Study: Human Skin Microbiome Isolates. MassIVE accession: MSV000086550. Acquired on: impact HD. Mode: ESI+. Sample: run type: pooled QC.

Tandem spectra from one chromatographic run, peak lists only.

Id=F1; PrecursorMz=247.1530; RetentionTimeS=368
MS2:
107.036		7
120.058		16
121.058		4
124.064		100
148.066		34
154.052		4
165.094		9
$$$$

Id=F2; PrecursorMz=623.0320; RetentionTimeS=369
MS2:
125.968		5
289.932		7
290.917		6
329.948		5
331.944		13
351.951		12
353.946		5
393.964		25
413.971		15
415.966		16
455.982		21
457.978		7
475.990		24
477.985		38
540.004		100
541.006		9
558.014		32
623.031		81
$$$$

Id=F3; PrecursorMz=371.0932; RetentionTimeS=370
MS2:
73.018		20
91.031		8
167.035		13
265.011		6
266.987		29
267.986		9
268.967		34
269.964		7
281.038		10
283.020		11
284.998		100
285.999		20
286.995		11
299.051		35
300.052		11
301.047		7
303.008		9
368.417		9
$$$$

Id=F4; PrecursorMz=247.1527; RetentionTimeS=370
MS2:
107.037		5
120.060		17
124.064		100
125.066		11
148.066		23
154.053		11
165.093		15
$$$$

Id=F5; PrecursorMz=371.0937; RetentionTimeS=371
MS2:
73.018		22
91.031		8
149.024		9
167.036		10
266.986		43
267.986		9
268.966		35
269.967		9
281.039		11
283.019		14
284.021		7
284.998		100
285.999		21
286.994		19
299.051		41
300.052		11
303.009		11
355.060		7
$$$$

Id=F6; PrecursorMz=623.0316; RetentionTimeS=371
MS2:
269.924		6
289.931		6
329.949		5
331.943		11
351.950		9
373.955		4
393.965		24
413.971		14
415.967		14
455.982		17
457.978		8
475.990		20
477.985		34
540.004		100
541.006		10
558.013		34
559.128		7
623.031		85
$$$$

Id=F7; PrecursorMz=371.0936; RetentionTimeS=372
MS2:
73.018		22
91.031		8
149.024		9
167.036		12
266.986		44
267.987		8
268.967		37
269.967		8
281.039		14
283.019		15
284.998		100
285.997		24
286.996		15
299.051		41
300.051		10
301.048		7
303.009		13
355.060		6
$$$$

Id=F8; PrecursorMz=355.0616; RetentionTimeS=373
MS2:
73.018		28
250.956		11
266.987		47
267.987		8
268.964		45
269.967		12
270.959		6
284.999		100
285.997		23
286.992		16
303.007		7
304.014		3
305.009		6
$$$$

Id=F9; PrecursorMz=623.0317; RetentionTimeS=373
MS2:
289.931		7
331.944		12
351.951		8
353.946		5
393.964		23
395.960		5
413.971		13
415.967		15
455.982		18
457.980		6
475.990		21
477.985		36
540.003		100
541.007		8
558.015		31
559.129		12
560.132		6
623.031		82
$$$$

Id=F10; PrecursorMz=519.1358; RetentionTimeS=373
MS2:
147.045		12
149.024		34
167.036		36
168.035		6
225.028		11
239.080		7
281.039		25
282.039		7
283.022		10
299.051		100
300.052		28
301.049		13
326.957		8
344.967		25
345.968		9
346.965		7
359.022		9
415.032		5
$$$$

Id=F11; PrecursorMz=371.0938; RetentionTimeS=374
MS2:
73.018		24
91.030		10
149.024		9
167.036		15
266.987		42
267.987		10
268.966		35
269.966		9
270.965		7
281.039		12
283.019		18
284.998		100
285.999		22
286.996		14
299.050		48
300.052		10
301.048		9
303.009		13
$$$$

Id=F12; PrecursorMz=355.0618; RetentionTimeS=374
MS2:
73.017		6
91.031		13
223.079		7
266.986		24
267.986		8
268.968		26
269.963		8
270.968		6
284.999		100
285.996		19
286.996		11
303.009		11
304.011		5
355.060		5
$$$$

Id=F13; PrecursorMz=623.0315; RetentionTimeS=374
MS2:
125.968		5
269.925		6
289.932		8
290.916		5
331.945		14
351.951		11
393.964		21
395.960		5
413.971		15
415.966		15
455.983		21
457.980		7
475.990		21
477.985		35
540.004		100
541.005		11
558.015		33
623.032		91
$$$$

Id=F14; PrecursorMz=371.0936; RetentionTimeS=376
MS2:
73.018		19
91.030		14
167.039		7
169.015		8
266.984		43
267.984		8
268.967		25
269.967		14
281.038		15
283.018		18
284.999		100
286.001		18
286.993		11
299.054		27
300.050		11
303.009		9
368.415		26
369.419		8
$$$$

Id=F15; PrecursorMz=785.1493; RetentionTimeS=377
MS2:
184.055		6
194.984		4
771.080		2
781.517		2
783.168		2
785.150		100
$$$$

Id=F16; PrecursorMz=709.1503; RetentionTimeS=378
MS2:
240.946		2
299.245		2
301.056		2
341.261		5
707.478		2
709.148		100
$$$$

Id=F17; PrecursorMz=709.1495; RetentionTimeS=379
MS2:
109.075		1
299.248		1
320.860		1
355.058		2
537.486		2
538.487		2
707.176		4
707.462		2
709.149		100
$$$$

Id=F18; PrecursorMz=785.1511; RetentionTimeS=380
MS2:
184.055		20
194.986		5
785.147		100
$$$$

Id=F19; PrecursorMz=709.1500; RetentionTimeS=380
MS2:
299.046		1
300.051		1
341.258		1
355.060		1
355.273		1
357.065		1
430.084		1
537.487		1
706.379		1
707.164		1
707.501		1
709.150		100
$$$$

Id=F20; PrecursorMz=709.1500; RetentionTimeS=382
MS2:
223.047		1
301.058		1
341.259		1
353.254		1
355.061		1
357.056		1
361.016		1
431.088		1
537.497		1
707.171		2
707.474		1
709.149		100
$$$$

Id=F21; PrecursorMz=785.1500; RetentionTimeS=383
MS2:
184.056		8
359.022		2
361.022		3
781.502		2
783.437		2
783.478		2
785.149		100
$$$$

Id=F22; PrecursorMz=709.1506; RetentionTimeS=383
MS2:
223.049		1
301.050		1
341.262		2
355.063		1
356.066		1
358.059		1
691.145		1
693.144		1
705.519		2
706.513		1
707.178		2
707.366		1
707.477		1
707.531		1
709.150		100
$$$$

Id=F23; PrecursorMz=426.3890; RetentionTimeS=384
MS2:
95.058		5
121.077		9
138.106		70
139.090		5
139.110		8
166.102		34
167.108		6
184.116		48
184.873		5
185.117		6
186.100		5
240.256		14
242.269		100
243.271		19
295.148		4
380.380		29
381.394		6
408.375		7
$$$$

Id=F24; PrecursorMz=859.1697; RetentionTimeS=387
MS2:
283.012		3
299.247		4
323.091		3
573.220		3
859.170		100
$$$$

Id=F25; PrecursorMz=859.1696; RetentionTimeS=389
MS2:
274.956		3
537.485		2
859.169		100
$$$$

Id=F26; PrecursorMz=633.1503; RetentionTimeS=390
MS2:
223.047		2
225.045		2
285.000		2
285.998		1
299.050		2
300.050		1
301.053		1
302.047		1
355.062		2
356.062		1
357.059		2
358.061		1
361.017		1
371.092		1
629.488		1
631.473		4
633.150		100
$$$$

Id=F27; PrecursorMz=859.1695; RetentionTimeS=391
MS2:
274.959		6
573.207		5
633.148		10
634.152		7
636.162		5
859.170		100
$$$$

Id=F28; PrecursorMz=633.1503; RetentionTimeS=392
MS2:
223.048		2
224.050		1
225.044		1
227.027		1
284.998		2
285.999		1
286.996		2
299.052		2
300.054		1
301.050		1
355.062		2
356.061		2
357.060		4
358.062		1
360.020		1
361.018		1
373.091		1
633.150		100
$$$$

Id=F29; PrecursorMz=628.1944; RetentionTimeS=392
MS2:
73.018		10
223.048		49
224.049		13
225.028		29
266.985		9
281.039		12
284.998		41
285.999		11
299.051		53
300.051		13
301.050		9
341.009		8
355.061		100
356.063		42
357.059		23
359.020		27
360.022		9
371.093		14
$$$$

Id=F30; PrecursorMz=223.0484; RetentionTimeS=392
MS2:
73.018		4
151.003		6
169.015		7
178.944		3
189.005		4
190.984		51
191.983		5
192.983		6
194.981		5
196.959		8
207.016		62
208.017		4
208.996		100
209.995		12
210.992		10
214.971		5
$$$$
